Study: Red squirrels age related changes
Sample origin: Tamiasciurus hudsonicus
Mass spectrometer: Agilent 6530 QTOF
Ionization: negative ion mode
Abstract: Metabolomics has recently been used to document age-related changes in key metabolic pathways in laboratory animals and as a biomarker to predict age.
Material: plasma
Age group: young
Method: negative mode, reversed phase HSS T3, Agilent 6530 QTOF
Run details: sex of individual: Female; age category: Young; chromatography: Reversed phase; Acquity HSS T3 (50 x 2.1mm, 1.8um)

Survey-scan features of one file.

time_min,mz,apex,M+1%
21.94,271.227,3.1e3,24
21.94,866.553,2.4e3,63
21.94,503.136,2.0e3,-
21.94,864.546,1.5e3,47
21.94,581.163,1.4e3,38
21.94,405.263,1.2e3,-
21.94,401.254,1.2e3,-
21.95,371.221,7.9e3,23
21.95,369.217,3.4e3,-
21.95,407.198,1.8e3,-
21.95,429.184,1.4e3,-
21.95,405.267,1.3e3,-
21.96,429.300,7.5e3,28
21.96,475.305,7.5e3,31
21.96,467.303,6.0e3,34
21.96,503.269,1.5e3,-
21.96,497.293,1.5e3,-
21.97,453.256,1.6e3,-
21.98,455.279,1.5e3,-
21.98,242.943,1.5e3,-
21.98,205.840,1.2e3,-
21.99,896.533,4.2e3,52
21.99,868.570,2.8e3,46
21.99,449.292,2.7e3,-
21.99,952.626,1.8e3,-
21.99,816.571,1.8e3,-
21.99,768.294,1.8e3,42
21.99,389.236,1.2e3,-
22.00,636.262,8.0e3,44
22.00,622.290,7.6e3,32
22.00,700.306,6.5e3,37
22.00,690.277,2.4e3,-
22.00,712.262,1.7e3,-
22.00,762.276,1.7e3,47
22.00,451.300,1.2e3,-
22.00,692.274,1.2e3,-
22.01,694.288,3.1e3,47
22.01,592.328,2.7e3,-
22.01,279.231,2.3e3,-
22.02,132.868,2.4e3,-
